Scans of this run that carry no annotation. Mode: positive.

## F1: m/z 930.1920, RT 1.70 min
293.098(1.00)
160.061(0.81)
132.066(0.20)
294.102(0.07)
161.064(0.05)
347.017(0.04)

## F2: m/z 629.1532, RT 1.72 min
337.062(1.00)
315.080(0.17)
160.061(0.13)
338.066(0.12)
293.098(0.10)
204.025(0.06)
132.066(0.05)
279.057(0.03)

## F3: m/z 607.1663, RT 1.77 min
315.081(1.00)
315.067(0.45)
316.085(0.14)
293.098(0.13)
160.061(0.12)
316.069(0.12)
182.043(0.07)
289.088(0.04)
132.066(0.04)
317.065(0.03)

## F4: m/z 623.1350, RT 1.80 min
331.045(1.00)
287.055(0.41)
243.065(0.18)
305.066(0.15)
332.049(0.11)
225.055(0.11)
269.045(0.09)
349.056(0.07)
261.076(0.04)
244.070(0.04)
199.076(0.04)

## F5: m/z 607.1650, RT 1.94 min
315.081(1.00)
315.067(0.49)
316.084(0.14)
293.098(0.14)
316.070(0.14)
160.060(0.11)
182.042(0.05)
447.892(0.05)
289.088(0.04)
590.541(0.04)
132.066(0.04)
269.092(0.04)
414.981(0.03)
96.872(0.03)

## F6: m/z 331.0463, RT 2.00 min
287.055(1.00)
243.066(0.63)
225.055(0.50)
269.045(0.36)
331.047(0.35)
305.066(0.33)
56.965(0.29)
199.076(0.26)
261.076(0.16)
164.023(0.11)
125.108(0.10)
288.059(0.09)
181.065(0.09)
266.082(0.08)

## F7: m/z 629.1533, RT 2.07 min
337.062(1.00)
315.080(0.16)
338.066(0.11)
160.061(0.10)
293.098(0.06)
204.025(0.05)
279.056(0.04)

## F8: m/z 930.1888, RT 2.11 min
160.061(1.00)
293.098(0.98)
132.066(0.15)
294.102(0.11)
161.064(0.06)
905.881(0.05)
416.655(0.04)
269.089(0.04)
398.756(0.04)
312.745(0.04)
67.881(0.04)
88.040(0.04)
153.124(0.04)
353.390(0.03)

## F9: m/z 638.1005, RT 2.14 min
160.061(1.00)
293.098(0.76)
132.066(0.32)
161.064(0.10)
347.017(0.06)
294.102(0.06)
114.055(0.04)
247.092(0.04)

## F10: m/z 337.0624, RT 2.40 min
337.063(1.00)
317.056(0.26)
204.025(0.21)
279.057(0.17)
203.077(0.12)
132.004(0.11)
138.053(0.08)
289.062(0.07)
215.087(0.06)
233.051(0.06)
217.056(0.05)
267.046(0.05)
175.046(0.05)
146.019(0.04)

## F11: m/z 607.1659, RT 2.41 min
315.082(1.00)
315.067(0.30)
160.061(0.15)
316.085(0.12)
316.070(0.11)
293.099(0.10)
132.066(0.06)
276.877(0.05)
290.916(0.04)
188.058(0.04)
406.270(0.04)
122.011(0.04)
81.061(0.04)
69.010(0.03)

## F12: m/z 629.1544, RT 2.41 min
337.062(1.00)
315.080(0.17)
338.066(0.14)
204.025(0.06)
160.060(0.06)
293.098(0.04)
132.066(0.03)

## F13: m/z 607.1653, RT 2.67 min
315.082(1.00)
315.067(0.40)
316.084(0.14)
293.099(0.11)
182.042(0.07)
160.061(0.07)
316.069(0.07)
443.221(0.06)
249.903(0.06)
154.895(0.06)
490.130(0.06)
214.189(0.06)
380.135(0.05)
459.291(0.05)

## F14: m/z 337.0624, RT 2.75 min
337.063(1.00)
204.025(0.24)
162.055(0.21)
317.056(0.16)
279.057(0.15)
203.077(0.12)
132.003(0.12)
247.067(0.07)
233.051(0.06)
175.046(0.06)
138.053(0.06)
289.062(0.04)
146.019(0.04)
265.065(0.04)

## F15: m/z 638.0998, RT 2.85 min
160.061(1.00)
293.098(0.63)
132.066(0.27)
161.064(0.07)
294.102(0.07)
347.017(0.05)
88.040(0.03)
546.049(0.03)

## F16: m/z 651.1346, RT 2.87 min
315.080(1.00)
359.046(0.36)
316.083(0.11)
269.049(0.08)
455.320(0.05)
287.060(0.05)
135.126(0.05)
454.705(0.05)
62.957(0.04)
632.849(0.04)
533.461(0.04)
317.845(0.04)
416.652(0.04)
286.085(0.04)

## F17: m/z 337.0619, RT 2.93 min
337.063(1.00)
204.025(0.28)
279.057(0.17)
317.056(0.15)
203.078(0.14)
132.004(0.14)
233.051(0.08)
247.066(0.07)
175.046(0.06)
221.088(0.05)
138.053(0.05)
217.057(0.04)
289.062(0.04)
146.019(0.04)

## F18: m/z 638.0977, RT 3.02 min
160.061(1.00)
293.098(0.72)
132.066(0.29)
294.102(0.08)
161.064(0.07)
347.017(0.05)
88.040(0.05)
443.167(0.04)
203.172(0.04)
300.676(0.03)
448.207(0.03)
606.071(0.03)
623.522(0.03)
451.155(0.03)

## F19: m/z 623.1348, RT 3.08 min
331.045(1.00)
287.056(0.43)
243.066(0.20)
337.221(0.08)
600.226(0.08)
532.269(0.08)
329.066(0.07)
225.055(0.06)
530.186(0.06)
155.955(0.06)
160.807(0.06)
227.027(0.06)
73.095(0.06)

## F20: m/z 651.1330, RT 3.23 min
315.080(1.00)
359.045(0.29)
316.084(0.13)
407.047(0.04)
182.043(0.04)
398.433(0.04)
521.975(0.03)
91.890(0.03)
269.048(0.03)
425.211(0.03)
368.401(0.03)
435.063(0.03)
263.174(0.03)

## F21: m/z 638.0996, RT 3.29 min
160.061(1.00)
293.098(0.77)
132.066(0.30)
294.103(0.06)
347.019(0.06)
161.064(0.06)
495.074(0.05)
337.902(0.05)
478.122(0.05)
113.048(0.05)
117.033(0.04)
478.860(0.04)
76.877(0.04)
102.056(0.04)

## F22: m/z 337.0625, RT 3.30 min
337.063(1.00)
204.025(0.23)
279.057(0.16)
132.004(0.14)
203.077(0.11)
317.057(0.07)
175.046(0.07)
138.053(0.07)
217.056(0.06)
178.009(0.05)
221.088(0.05)
233.051(0.05)
146.019(0.04)
265.065(0.04)

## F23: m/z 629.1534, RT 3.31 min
337.062(1.00)
315.080(0.18)
338.066(0.13)
160.061(0.04)
204.025(0.04)
279.057(0.03)

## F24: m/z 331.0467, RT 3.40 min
287.055(1.00)
243.066(0.72)
225.055(0.59)
305.066(0.45)
269.045(0.33)
56.965(0.31)
199.076(0.26)
261.076(0.20)
164.023(0.18)
266.081(0.18)
125.108(0.16)
231.065(0.14)
217.086(0.13)
181.065(0.11)

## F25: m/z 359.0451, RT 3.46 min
359.045(1.00)
269.049(0.50)
287.059(0.16)
204.025(0.15)
257.048(0.12)
339.038(0.11)
62.982(0.10)
199.991(0.10)
255.033(0.09)
301.039(0.09)
270.053(0.08)
132.004(0.07)
288.782(0.04)
310.669(0.04)

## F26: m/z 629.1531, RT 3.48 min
337.063(1.00)
315.080(0.18)
338.066(0.10)
204.025(0.04)
279.056(0.03)

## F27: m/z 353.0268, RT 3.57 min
353.027(1.00)
309.037(0.22)
96.958(0.15)
91.892(0.14)
265.047(0.14)
251.009(0.13)
317.057(0.12)
183.990(0.11)
186.005(0.09)
212.021(0.09)
293.004(0.09)
91.889(0.09)
167.995(0.07)
257.223(0.07)

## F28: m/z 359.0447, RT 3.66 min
359.045(1.00)
269.049(0.47)
199.991(0.18)
287.059(0.16)
255.034(0.10)
301.039(0.10)
204.025(0.09)
62.982(0.09)
339.040(0.08)
257.049(0.08)
146.019(0.05)
226.008(0.04)
315.055(0.04)
126.891(0.03)

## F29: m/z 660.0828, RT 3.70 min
315.080(1.00)
316.083(0.11)
369.000(0.10)
411.705(0.07)
182.043(0.07)
398.090(0.06)
340.225(0.06)
641.096(0.06)
557.636(0.06)
159.052(0.05)
218.002(0.05)
78.882(0.05)
78.063(0.05)
120.108(0.05)

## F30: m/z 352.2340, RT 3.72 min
183.990(1.00)
97.065(0.98)
96.957(0.93)
167.995(0.88)
309.038(0.85)
265.047(0.76)
186.006(0.64)
113.060(0.59)
251.010(0.58)
165.979(0.47)
198.006(0.46)
317.055(0.41)
332.351(0.41)
295.872(0.37)

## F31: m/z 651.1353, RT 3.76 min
315.080(1.00)
359.045(0.36)
316.083(0.12)
269.049(0.08)
89.060(0.07)
359.065(0.05)
360.047(0.04)
182.043(0.04)

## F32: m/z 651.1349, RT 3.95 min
315.080(1.00)
359.045(0.33)
316.084(0.13)
91.891(0.05)
182.043(0.05)
360.049(0.04)
269.049(0.03)
231.278(0.03)

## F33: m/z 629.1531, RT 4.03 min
337.062(1.00)
338.066(0.14)
315.080(0.12)
204.025(0.07)
279.058(0.03)

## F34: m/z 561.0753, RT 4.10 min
337.062(1.00)
359.044(0.14)
338.065(0.11)
204.025(0.09)
460.107(0.08)
469.431(0.07)
315.081(0.07)
75.071(0.07)
164.921(0.07)
419.918(0.07)
180.965(0.06)
193.896(0.06)
65.898(0.06)
88.123(0.06)

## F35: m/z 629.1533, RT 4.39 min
337.062(1.00)
315.080(0.14)
338.066(0.11)
279.057(0.05)
204.025(0.05)
203.078(0.04)

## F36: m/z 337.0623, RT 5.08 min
337.063(1.00)
204.025(0.21)
279.056(0.14)
132.004(0.13)
233.052(0.06)
138.053(0.05)
203.077(0.05)
175.046(0.05)
247.067(0.05)
178.009(0.05)
160.035(0.05)
221.088(0.03)
80.948(0.03)
182.043(0.03)

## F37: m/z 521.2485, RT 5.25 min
453.259(1.00)
454.263(0.28)
521.248(0.17)
458.207(0.07)
379.348(0.06)
435.247(0.06)
436.051(0.06)
229.748(0.06)
467.114(0.06)
97.988(0.06)
91.054(0.06)
294.350(0.06)
234.024(0.05)
137.841(0.05)

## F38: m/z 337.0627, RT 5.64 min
337.062(1.00)
204.025(0.32)
279.057(0.17)
80.948(0.17)
132.004(0.13)
90.977(0.09)
221.087(0.07)
203.078(0.07)
82.945(0.07)
62.982(0.06)
175.046(0.05)
241.843(0.05)
106.936(0.05)
96.986(0.05)

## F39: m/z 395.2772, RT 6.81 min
395.277(1.00)
80.948(0.09)
91.891(0.09)
90.977(0.08)
195.124(0.07)
171.940(0.07)
172.931(0.07)
272.986(0.07)
123.081(0.07)
57.070(0.06)
85.099(0.06)
71.882(0.06)
84.915(0.05)

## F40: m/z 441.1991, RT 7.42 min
373.212(1.00)
374.215(0.28)
90.977(0.12)
184.890(0.06)
89.060(0.04)
91.890(0.03)

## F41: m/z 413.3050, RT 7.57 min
413.302(1.00)
119.086(0.99)
277.216(0.37)
345.238(0.30)
135.117(0.17)
395.295(0.15)
95.086(0.13)
161.096(0.12)
175.112(0.11)
109.101(0.11)
367.300(0.10)
97.065(0.09)
121.102(0.09)
62.982(0.09)

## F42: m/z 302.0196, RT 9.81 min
112.100(1.00)
84.960(0.50)
237.909(0.24)
256.883(0.23)
208.883(0.21)
70.065(0.18)
90.977(0.17)
226.894(0.16)
102.970(0.15)
252.885(0.13)
90.948(0.13)
217.027(0.13)
302.020(0.12)
243.006(0.12)

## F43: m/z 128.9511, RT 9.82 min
87.004(1.00)
113.964(0.46)
96.009(0.18)
86.007(0.08)
77.999(0.06)
110.020(0.06)
98.014(0.05)
112.967(0.05)
88.953(0.05)
111.969(0.04)

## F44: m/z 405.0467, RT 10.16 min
302.020(1.00)
346.010(0.53)
112.100(0.48)
303.022(0.16)
243.006(0.16)
174.009(0.13)
172.030(0.11)
324.001(0.09)
229.998(0.09)
70.065(0.09)
162.009(0.09)
114.935(0.08)
113.103(0.08)
258.030(0.08)

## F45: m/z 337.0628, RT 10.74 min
337.063(1.00)
204.025(0.26)
215.088(0.19)
132.004(0.15)
279.058(0.14)
203.077(0.13)
197.077(0.12)
267.046(0.11)
138.053(0.10)
311.036(0.08)
287.336(0.06)
323.989(0.06)
175.046(0.06)
84.979(0.06)

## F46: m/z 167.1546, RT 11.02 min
84.960(1.00)
167.155(0.29)
102.970(0.24)
120.981(0.12)
143.997(0.10)
125.987(0.06)
109.065(0.04)
128.020(0.03)

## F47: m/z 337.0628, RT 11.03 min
337.063(1.00)
204.025(0.24)
279.056(0.17)
132.004(0.17)
203.078(0.11)
197.077(0.11)
215.087(0.10)
267.046(0.09)
138.053(0.07)
233.052(0.06)
216.209(0.05)
101.084(0.05)
66.992(0.05)
215.797(0.04)

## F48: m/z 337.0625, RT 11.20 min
337.063(1.00)
132.004(0.20)
204.025(0.19)
203.078(0.15)
215.087(0.14)
267.046(0.10)
279.058(0.09)
138.053(0.08)
178.009(0.08)
197.078(0.08)
221.088(0.07)
146.020(0.06)
194.182(0.06)
262.049(0.06)

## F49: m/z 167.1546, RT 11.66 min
84.960(1.00)
102.970(0.26)
167.155(0.21)
120.981(0.13)
143.997(0.10)
125.987(0.07)
109.065(0.03)
128.020(0.03)

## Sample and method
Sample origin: Rattus norvegicus
Acquired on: Q Exactive
Sex: female
Project: Nicotine Feeding Response Metabolomics
Repository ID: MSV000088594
